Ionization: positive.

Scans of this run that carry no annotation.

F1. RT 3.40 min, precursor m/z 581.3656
140.1061 23
166.0812 29
268.0880 37
271.1347 34
374.0849 21
403.1022 28
409.1286 34
579.2715 26
579.3057 34
581.3627 100

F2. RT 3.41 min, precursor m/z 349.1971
100.9901 8
133.1002 8
153.0649 7
207.0161 7
297.7735 10
313.1705 9
319.1834 10
329.2059 7
347.1870 22
349.1973 100

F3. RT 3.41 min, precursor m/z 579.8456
89.0648 81
234.0168 67
255.1313 94
267.0630 65
276.1206 91
340.1446 68
380.0218 67
436.9891 80
569.3610 83
571.3293 100

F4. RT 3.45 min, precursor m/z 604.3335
89.0607 15
107.0511 9
133.0829 8
177.1143 8
404.1490 6
593.3467 8
601.3217 10
601.8527 23
602.3380 10
604.3331 100

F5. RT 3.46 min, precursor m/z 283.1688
107.0492 100
108.0537 18
111.0448 7
121.0663 12
125.0538 8
133.0593 16
189.1251 30
189.1479 7
248.1153 7
273.1531 9

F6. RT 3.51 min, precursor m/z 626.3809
133.0852 7
245.9367 11
265.9422 7
267.9395 9
290.9394 7
476.9921 9
541.0104 13
622.0314 10
623.0311 100
624.0339 27

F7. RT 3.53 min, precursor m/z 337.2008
107.0483 5
208.0479 4
222.9817 5
227.1233 5
247.0896 6
306.9735 4
317.1574 4
335.1781 24
335.2099 6
337.1999 100

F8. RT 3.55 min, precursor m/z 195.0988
97.0314 7
110.0607 7
111.0779 6
118.9251 6
133.9926 6
135.0399 6
136.0528 6
183.0648 8
191.0111 7
195.0991 100

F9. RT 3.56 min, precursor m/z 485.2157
257.1261 6
305.1545 6
329.6584 7
391.6764 6
441.1496 7
447.1953 5
467.2493 7
482.2376 7
483.2683 8
485.2144 100

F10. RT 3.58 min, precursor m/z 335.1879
124.0897 75
165.1295 58
178.1215 54
205.0750 46
226.9187 54
261.0894 56
289.1013 90
298.0816 69
315.1371 48
333.2079 100

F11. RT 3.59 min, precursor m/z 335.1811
191.1046 9
194.1131 9
233.0726 7
237.1861 6
247.0904 7
278.1361 7
301.0140 6
333.1667 10
333.2030 6
335.1850 100

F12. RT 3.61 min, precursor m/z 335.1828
93.0701 4
137.0634 3
237.1082 5
238.0778 3
292.0823 4
311.1069 4
318.1728 3
333.1710 6
333.1979 6
335.1865 100

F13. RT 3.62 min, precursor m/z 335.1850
147.1201 4
195.0859 3
199.1353 3
237.1080 3
243.1144 3
251.0851 3
327.0872 3
333.1736 7
333.2052 6
335.1820 100

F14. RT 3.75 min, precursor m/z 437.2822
139.0397 9
285.0442 9
301.1693 9
335.1805 9
403.2202 9
420.2702 12
435.1897 9
435.2348 61
435.2794 24
437.2842 100

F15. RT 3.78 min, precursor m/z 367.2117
187.0318 60
193.1569 55
199.1030 45
201.0394 57
225.1326 52
321.1884 62
331.2092 47
333.0795 70
339.1711 70
365.1945 100

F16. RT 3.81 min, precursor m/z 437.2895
123.0434 7
150.0609 9
235.0500 9
306.0978 7
347.1371 12
361.2879 6
405.6949 7
435.2384 38
435.2683 24
437.2853 100

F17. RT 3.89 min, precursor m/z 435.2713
108.0860 9
222.1051 9
223.0724 8
239.1278 8
333.0631 9
335.2102 15
417.2615 13
433.2654 25
433.7546 9
435.2740 100

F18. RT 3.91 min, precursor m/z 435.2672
89.0607 11
255.1449 11
314.1059 11
368.1847 11
416.3057 12
419.2763 12
421.4551 12
433.2090 13
433.2585 36
435.2675 100

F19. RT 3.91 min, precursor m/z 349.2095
121.0640 66
163.1119 66
205.1328 49
251.1993 66
253.1207 64
255.1345 51
265.1526 51
280.1305 58
347.1745 72
347.2208 100

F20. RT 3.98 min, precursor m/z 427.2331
203.1309 6
261.1048 7
272.1373 6
277.0923 7
342.0924 7
343.1501 8
345.1609 7
349.0083 7
400.1704 13
427.2299 100

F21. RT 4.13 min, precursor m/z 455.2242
179.0958 6
211.0904 8
224.9800 7
297.1814 7
352.1177 6
397.2549 6
426.1777 11
452.2672 6
453.1221 10
455.2208 100

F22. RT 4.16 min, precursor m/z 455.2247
127.1124 10
147.0869 14
171.1016 12
221.0790 11
269.1023 10
388.8725 10
437.2280 14
453.2531 18
453.3021 17
455.2277 100

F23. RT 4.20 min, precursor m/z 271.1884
79.0534 6
99.0801 7
134.9706 9
136.0057 9
154.1277 6
206.0636 9
209.0652 7
224.0983 11
247.0319 7
271.1872 100

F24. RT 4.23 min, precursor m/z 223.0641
96.0443 16
159.9756 18
161.9514 15
162.9430 18
179.0740 13
196.9727 11
198.9651 20
199.9978 30
201.8042 16
223.0645 100

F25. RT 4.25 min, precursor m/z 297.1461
81.0675 5
107.0487 100
108.0486 11
133.0636 13
134.0709 8
158.1068 5
161.0161 5
185.0387 6
242.1385 5
275.0497 6

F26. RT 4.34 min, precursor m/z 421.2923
178.0486 9
295.1064 9
325.1319 9
397.0062 10
403.2168 11
403.2415 9
403.2869 10
419.2360 53
419.2803 42
421.2906 100

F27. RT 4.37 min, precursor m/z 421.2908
294.1188 6
319.1864 7
375.7864 8
387.7095 6
387.8784 7
402.1902 6
409.1696 6
419.2375 42
419.2724 43
421.2919 100

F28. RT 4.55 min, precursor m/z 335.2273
151.0677 64
220.9369 100
231.2499 81
237.0691 89
248.9628 78
277.1080 100
284.1647 89
300.1724 81
333.1710 81
333.2000 61

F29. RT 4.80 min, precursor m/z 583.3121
121.0638 16
125.0896 10
196.0479 10
211.0871 11
253.1665 10
383.1393 10
385.1914 10
580.3516 28
581.3325 12
583.3090 100

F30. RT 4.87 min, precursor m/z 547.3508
97.0997 27
125.0969 61
217.1399 35
233.0705 27
359.2477 69
360.2321 32
387.2406 85
529.3436 64
530.3431 55
545.3461 100

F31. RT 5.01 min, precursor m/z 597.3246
89.0591 12
221.1391 13
229.1431 13
361.2076 11
409.2303 29
437.1868 40
505.2244 10
577.0443 10
594.3538 15
597.3304 100

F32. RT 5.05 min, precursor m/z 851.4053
233.1707 6
235.0314 5
303.1152 6
437.1949 100
438.1939 27
439.1991 12
450.1956 6
459.1494 6
483.2473 6
806.2826 7

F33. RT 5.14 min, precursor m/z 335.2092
159.0641 63
195.9942 100
217.0814 59
222.2050 57
251.9257 69
269.1638 61
301.1667 71
307.9740 69
333.1338 69
333.1628 65

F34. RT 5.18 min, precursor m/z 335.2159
85.1008 7
181.0814 7
221.1208 6
239.0944 7
259.1541 8
259.1859 10
269.7196 8
276.8788 7
333.2108 8
335.2203 100

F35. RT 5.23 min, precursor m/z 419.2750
165.0879 11
213.0701 11
232.9944 9
295.0928 10
305.0933 11
310.9923 9
333.1529 12
417.2175 13
417.2610 24
419.2807 100

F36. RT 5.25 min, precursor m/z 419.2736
111.1109 6
127.1128 6
167.1038 7
275.1492 12
289.1204 6
324.1199 6
329.1758 7
407.0446 6
417.2604 17
419.2773 100

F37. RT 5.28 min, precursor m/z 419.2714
193.0841 8
246.9942 8
263.0862 11
322.1278 9
330.0986 15
333.1684 8
368.0966 11
417.2298 9
417.3428 9
419.2744 100

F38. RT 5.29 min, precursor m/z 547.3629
161.0429 10
247.0198 10
414.8158 11
435.0674 12
437.1474 11
503.2468 11
544.3198 14
545.2678 11
545.3492 69
547.3557 100

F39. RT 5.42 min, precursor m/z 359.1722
139.1050 14
251.1979 11
278.1384 14
323.2411 10
330.6643 9
331.1808 8
341.2579 8
357.1472 23
357.1989 10
359.1710 100

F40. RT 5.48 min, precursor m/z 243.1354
99.9893 5
100.0854 6
130.9873 6
162.0615 7
176.9816 8
200.1100 6
207.1361 5
235.0246 13
236.2021 8
243.1376 100

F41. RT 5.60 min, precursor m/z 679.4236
194.1531 10
296.9852 9
477.2832 9
488.4207 11
491.3201 13
515.3271 13
531.0436 11
677.3771 23
677.4549 13
679.4217 100

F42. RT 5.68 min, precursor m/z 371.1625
185.9460 6
247.9323 11
255.0487 6
281.1751 7
328.1886 12
346.2213 7
351.2514 6
367.0105 7
369.2198 6
371.1633 100

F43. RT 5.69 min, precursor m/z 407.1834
104.1036 9
111.0815 9
160.0109 9
175.0650 10
241.1180 11
263.0959 9
379.9209 9
399.0724 10
405.1770 18
407.1808 100

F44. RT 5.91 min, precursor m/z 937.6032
197.0506 8
346.9469 7
353.1413 9
385.1770 7
493.6699 9
732.2989 7
835.9235 7
859.4873 8
935.6025 12
937.6122 100

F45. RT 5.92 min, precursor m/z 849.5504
156.1063 7
184.0723 5
265.1469 8
381.0032 6
404.6563 5
515.2916 6
584.7599 7
680.3707 6
730.0975 6
849.5533 100

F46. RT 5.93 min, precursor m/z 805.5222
199.0625 4
297.1126 4
369.9146 4
445.3043 5
569.1110 4
679.9260 4
697.9764 4
712.0598 4
759.7084 4
805.5303 100

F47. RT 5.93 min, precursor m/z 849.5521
184.0760 12
233.0829 8
300.9792 9
381.2241 9
402.2934 6
504.2862 8
617.9861 9
623.3438 8
847.5455 8
849.5544 100

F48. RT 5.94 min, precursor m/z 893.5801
93.0684 11
352.1954 11
415.1565 9
475.2906 13
490.6743 9
493.1650 9
519.2841 9
531.3937 15
623.0551 9
893.5807 100

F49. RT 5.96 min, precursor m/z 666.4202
146.1081 9
179.0952 10
252.1854 9
435.9801 9
457.5140 9
562.9960 9
663.4336 11
663.9468 13
664.4232 12
666.4179 100

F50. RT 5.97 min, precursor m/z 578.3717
87.0400 8
102.0676 7
233.0777 9
338.7274 8
539.9310 9
567.3815 7
575.3284 7
575.8577 14
576.3350 8
578.3636 100

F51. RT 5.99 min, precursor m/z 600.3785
133.0892 19
221.1368 11
513.0911 12
578.0994 8
589.8910 8
597.3610 10
597.3993 8
597.9099 16
598.4460 7
600.3776 100

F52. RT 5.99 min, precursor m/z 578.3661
89.0599 11
105.0733 8
221.1424 8
403.3286 8
433.3500 8
522.9959 7
555.5745 12
575.3322 9
576.3720 14
578.3657 100

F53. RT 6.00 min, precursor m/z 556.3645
89.0620 79
142.0915 60
188.1022 48
189.1159 55
199.1244 100
211.1294 69
471.2050 49
538.3123 55
553.8395 54
554.6694 84

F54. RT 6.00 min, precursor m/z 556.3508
155.0985 11
178.1182 10
228.1274 10
232.1237 9
233.0773 12
263.0698 8
553.8472 10
554.3720 17
554.6763 16
556.3498 100

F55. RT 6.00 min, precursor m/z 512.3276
85.1019 7
89.0626 7
278.1476 8
361.0216 7
425.2681 7
431.0721 7
439.2462 9
489.1151 8
510.2978 12
512.3238 100

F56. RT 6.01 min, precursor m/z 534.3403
133.0870 11
177.1175 10
295.1873 11
378.3545 11
415.2953 13
424.2876 10
531.3192 22
531.3626 28
532.3737 12
534.3360 100

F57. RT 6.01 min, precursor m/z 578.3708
133.0867 7
144.0743 8
232.1261 11
250.1751 7
282.2876 10
307.1611 7
427.7136 9
575.3207 7
575.3598 22
578.3639 100

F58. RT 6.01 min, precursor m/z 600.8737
89.0625 9
179.0002 13
298.1780 9
317.1515 9
334.1921 8
369.8481 9
415.1806 14
597.3773 9
597.8987 9
600.8765 100

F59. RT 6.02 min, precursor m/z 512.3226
133.0787 7
171.1114 8
177.1130 9
188.1055 10
316.9604 7
374.9094 9
499.7316 9
509.3202 9
509.3594 9
512.3251 100

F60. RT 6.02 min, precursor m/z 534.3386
89.0593 12
95.0870 8
133.0844 11
340.3521 9
380.2499 10
510.7579 11
531.3323 19
531.3569 18
532.3739 15
534.3392 100

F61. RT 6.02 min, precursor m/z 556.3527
166.0911 9
199.1293 6
243.1464 12
517.9506 6
533.7128 6
553.3488 18
553.8402 14
554.3116 9
554.6752 9
556.3489 100

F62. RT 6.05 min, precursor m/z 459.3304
133.0903 10
188.1055 12
227.2024 15
347.0829 8
415.1782 13
433.1964 32
434.1864 11
451.2007 14
457.3293 9
459.3271 100

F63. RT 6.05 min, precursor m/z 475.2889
133.0847 6
213.1642 8
227.2009 19
355.1966 7
433.1886 12
452.1784 6
454.2762 10
473.3102 11
473.3459 21
475.2872 100

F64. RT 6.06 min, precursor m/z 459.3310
89.0612 5
133.0851 4
415.1876 4
416.1722 3
433.1921 11
438.1996 4
451.2086 4
456.2187 4
457.3184 8
459.3286 100

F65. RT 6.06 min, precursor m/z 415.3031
171.0707 7
185.1625 6
210.1631 6
237.1658 6
277.0048 8
324.2350 5
350.6594 6
359.1782 7
413.2863 6
415.3059 100

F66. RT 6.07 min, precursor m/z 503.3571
133.0869 11
415.1782 19
433.1924 36
434.1992 12
451.2030 16
452.2073 8
456.2099 14
457.2512 9
501.3228 26
503.3558 100

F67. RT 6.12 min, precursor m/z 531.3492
188.1031 4
199.1258 6
210.1110 7
227.1246 4
303.1192 4
343.2465 5
369.2318 4
529.3521 9
529.3893 6
531.3545 100

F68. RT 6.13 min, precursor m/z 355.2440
170.9910 5
225.0406 6
240.1149 5
250.1279 5
289.1889 5
291.0704 5
310.2810 5
327.1544 5
343.1773 5
355.2452 100

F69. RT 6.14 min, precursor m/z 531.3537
97.0993 3
190.1101 4
325.1280 3
350.2863 3
413.2705 3
466.0354 3
507.2748 4
528.3380 5
529.3590 21
531.3520 100

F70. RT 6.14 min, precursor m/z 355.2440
130.0939 7
134.0923 9
147.1176 7
231.0297 8
233.0687 7
247.0211 7
258.1641 9
332.3154 7
339.1934 7
355.2440 100

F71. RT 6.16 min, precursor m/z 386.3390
114.0569 14
131.0789 64
225.0401 12
282.2780 65
326.3054 30
343.3346 100
344.3328 31
347.6603 12
369.3080 16
386.3398 73

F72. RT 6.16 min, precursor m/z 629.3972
89.0622 20
133.0857 35
183.1534 10
369.0115 10
459.2690 12
507.2624 14
523.1812 11
626.5046 11
627.4199 11
629.3984 100

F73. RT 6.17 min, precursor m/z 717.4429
114.1355 8
177.1128 9
204.8379 10
221.1620 11
248.1019 9
555.6650 12
559.6362 8
714.9638 16
715.4875 20
717.4500 100

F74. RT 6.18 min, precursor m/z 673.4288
89.0597 9
133.0871 6
177.1113 8
178.1130 6
485.0521 6
662.4065 7
670.9423 15
671.3403 5
671.4463 12
673.4253 100

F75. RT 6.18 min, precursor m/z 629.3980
89.0576 19
113.1344 5
133.0849 8
176.1321 6
177.1105 12
233.1321 5
261.1986 5
626.3920 5
626.8937 7
629.4013 100

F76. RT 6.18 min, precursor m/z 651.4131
89.0625 13
133.0843 11
135.1111 6
177.1053 9
221.1432 9
399.0613 6
433.7990 6
648.9353 14
649.4435 33
651.4096 100

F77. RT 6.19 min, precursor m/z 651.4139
113.1295 4
133.0836 20
188.1018 5
243.1573 4
639.0538 4
648.4091 10
648.8992 15
648.9367 14
649.4411 20
651.4094 100

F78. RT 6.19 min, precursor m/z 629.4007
133.0835 9
166.0871 9
199.1250 12
221.1407 7
345.2456 5
626.8893 8
626.9233 12
627.3799 6
627.4264 13
629.3990 100

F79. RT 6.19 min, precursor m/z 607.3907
133.0853 14
155.0956 5
177.1134 6
221.1386 9
481.8402 5
596.3835 5
596.8889 6
604.0338 5
605.4240 25
607.3839 100

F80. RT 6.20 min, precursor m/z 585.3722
89.0605 14
109.1025 6
133.0836 12
177.1113 8
279.2059 5
574.3807 5
582.3387 6
582.9011 6
583.3672 8
585.3719 100

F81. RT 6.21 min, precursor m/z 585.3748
133.0898 9
177.1159 6
199.1262 4
221.1380 4
239.1534 4
582.3608 4
582.8748 5
582.9061 5
583.3863 11
585.3702 100

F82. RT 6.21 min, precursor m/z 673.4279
133.0853 6
221.1403 5
331.1765 4
439.0591 3
443.2817 3
607.3870 4
670.3923 5
670.9489 9
671.4109 5
673.4200 100

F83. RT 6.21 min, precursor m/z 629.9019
89.0575 5
90.0635 5
177.1098 7
221.1357 11
618.4062 7
626.3857 6
626.9093 7
627.4023 8
627.9188 9
629.8985 100

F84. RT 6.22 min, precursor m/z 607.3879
133.0873 10
177.1102 8
199.1245 4
221.1373 6
243.1546 4
604.3774 3
604.8801 8
604.9130 5
605.4167 17
607.3832 100

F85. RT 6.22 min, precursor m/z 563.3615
133.0873 4
155.1000 4
168.1041 4
177.1117 10
209.1508 4
552.8756 4
560.8768 5
561.3569 7
561.3957 16
563.3563 100

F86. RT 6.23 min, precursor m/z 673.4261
89.0603 11
133.0899 8
142.0938 4
177.1122 10
221.1180 4
371.2318 5
670.3927 4
670.9081 3
671.4521 17
673.4233 100

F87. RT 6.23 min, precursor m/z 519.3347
102.0652 9
177.1071 15
188.0972 6
221.1413 8
310.2128 6
344.7057 6
433.1918 9
516.8362 11
517.3587 12
519.3302 100

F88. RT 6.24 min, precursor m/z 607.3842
89.0594 4
133.0871 4
177.1165 4
221.1418 4
375.2366 3
604.3818 5
604.8736 4
605.3826 8
605.4181 12
607.3861 100

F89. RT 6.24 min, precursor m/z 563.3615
87.0459 3
133.0847 4
177.1129 5
177.1340 3
199.1286 3
560.0146 3
560.3436 7
560.8839 4
561.3890 7
563.3575 100

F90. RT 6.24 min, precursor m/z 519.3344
113.1308 7
133.0871 9
221.1366 9
417.2327 7
508.8502 8
515.9891 7
516.3151 17
516.8262 8
517.3805 12
519.3336 100

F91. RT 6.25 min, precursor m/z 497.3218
85.1001 12
89.0586 14
133.0871 7
155.0995 7
177.1100 5
343.3243 6
494.3179 9
494.8125 21
495.3088 6
497.3194 100

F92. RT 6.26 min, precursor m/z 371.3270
115.0849 90
116.0647 17
116.0927 13
133.0941 21
282.2774 100
283.2668 47
343.3344 35
353.3268 17
369.2629 16
371.3289 77

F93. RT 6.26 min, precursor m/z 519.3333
89.0607 6
133.0867 8
155.0975 4
177.1091 5
221.1403 5
232.1307 5
516.3239 4
516.8244 9
517.3553 5
519.3320 100

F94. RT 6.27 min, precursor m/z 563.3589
89.0604 3
133.0877 5
177.1126 9
188.1061 3
199.1269 4
552.3608 3
560.3586 4
560.8564 4
561.3642 7
563.3605 100

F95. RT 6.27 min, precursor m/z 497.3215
87.0405 5
133.0871 10
177.1143 10
207.0627 4
291.2320 4
395.7186 5
436.9274 4
494.3072 9
494.8146 10
497.3198 100

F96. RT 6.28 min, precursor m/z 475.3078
85.1006 6
133.0853 8
177.1124 8
257.1607 4
464.3124 5
472.2989 11
472.7999 8
473.2868 6
473.3494 8
475.3082 100

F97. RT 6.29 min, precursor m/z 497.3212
85.1002 4
89.0605 3
133.0855 9
177.1129 4
199.1207 3
221.1406 5
494.3068 6
494.8139 7
495.3367 4
497.3185 100

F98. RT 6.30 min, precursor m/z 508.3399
85.1024 66
89.0609 85
133.0836 69
177.1119 65
188.1091 54
210.1127 55
232.1279 54
254.1385 85
483.2959 88
508.3351 100

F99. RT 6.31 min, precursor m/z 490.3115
89.0587 6
133.0870 8
155.0988 4
178.1142 4
210.1148 5
487.2982 11
487.3647 20
487.8144 6
488.3639 10
490.3115 100

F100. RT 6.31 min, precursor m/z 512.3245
89.0610 13
144.0778 6
177.1156 14
188.1030 7
199.1205 6
257.2461 6
509.2461 6
509.3152 6
509.8195 12
512.3265 100

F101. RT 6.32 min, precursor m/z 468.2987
89.0601 7
133.0874 6
177.1109 4
199.1216 2
283.1761 3
457.3045 4
465.2846 3
465.4064 2
465.7933 7
468.2990 100

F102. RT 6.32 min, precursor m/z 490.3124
89.0590 8
133.0870 9
166.0940 5
177.1122 6
233.2046 5
395.2300 6
487.3611 43
487.8085 7
488.3540 15
490.3129 100

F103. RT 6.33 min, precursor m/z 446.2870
89.0596 6
133.0959 3
155.0982 3
177.1101 4
188.1042 3
443.2769 3
443.3362 12
443.7758 9
444.3335 8
446.2863 100

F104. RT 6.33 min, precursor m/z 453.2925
133.0847 6
155.0962 6
177.1142 6
199.1298 4
428.2838 4
432.2582 5
450.2805 11
450.7874 8
451.2856 4
453.2928 100

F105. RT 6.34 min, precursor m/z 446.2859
89.0585 5
133.0866 5
155.0988 2
199.1257 2
221.1371 3
443.2850 2
443.3331 9
443.7740 11
444.3349 5
446.2856 100

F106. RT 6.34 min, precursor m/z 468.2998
83.0887 3
89.0615 5
177.1116 7
188.1096 3
373.2146 3
379.2033 3
465.2878 4
465.4141 5
465.7874 8
468.2977 100

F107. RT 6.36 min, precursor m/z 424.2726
89.0592 14
133.0867 12
155.0978 3
171.0899 4
177.1156 9
188.1017 5
189.1092 3
421.7731 16
422.2689 5
424.2704 100

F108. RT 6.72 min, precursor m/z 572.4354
133.0856 12
371.2291 15
388.2832 100
388.7833 63
389.2831 12
407.2603 12
553.4351 26
570.3636 11
570.4583 39
572.4424 61

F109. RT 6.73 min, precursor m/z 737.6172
114.0575 14
131.0802 38
132.0839 11
252.9150 3
283.0164 3
366.9337 4
369.3108 100
370.3145 34
407.2679 4
735.4875 13

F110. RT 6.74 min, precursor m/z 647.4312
76.9791 9
117.0060 8
151.1137 10
270.3147 11
345.6810 9
355.3868 9
391.2926 15
643.9808 16
645.4624 12
647.4380 100

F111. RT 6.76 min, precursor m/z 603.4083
124.0752 9
135.0783 8
203.1766 9
270.2976 12
322.1318 11
391.3005 9
493.3046 10
524.7134 9
545.9130 10
603.4116 100

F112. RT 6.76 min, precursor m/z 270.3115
85.1034 53
143.0818 69
147.0093 97
176.0322 100
265.1279 72

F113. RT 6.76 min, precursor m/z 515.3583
126.0502 6
217.1262 6
274.1733 7
370.7430 7
406.7660 7
444.3158 7
497.3356 7
512.3867 9
513.3542 16
515.3546 100

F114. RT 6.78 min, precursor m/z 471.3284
86.0978 4
97.0312 4
101.0691 5
251.0457 4
355.2228 4
411.4894 5
441.2383 4
468.9619 4
469.3275 6
471.3282 100

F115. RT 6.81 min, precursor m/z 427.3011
113.0808 3
129.0716 5
157.0982 5
158.0857 3
173.1274 3
199.1197 4
272.1553 4
282.2779 5
345.1271 3
427.3054 100

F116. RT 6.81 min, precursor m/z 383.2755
83.0856 7
130.0770 6
130.1014 8
265.1624 6
285.1873 6
295.0652 8
301.2214 6
308.2627 6
327.0912 6
383.2783 100

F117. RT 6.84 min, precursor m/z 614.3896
133.0872 13
197.2304 10
284.3380 10
305.0197 10
335.1863 10
415.0703 11
590.2639 10
611.3898 11
612.4210 17
614.3942 100

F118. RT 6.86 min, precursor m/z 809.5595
149.0209 4
175.1131 4
257.0713 5
319.1921 7
417.3009 4
421.2481 4
435.9783 4
607.3051 4
645.1813 4
809.5671 100
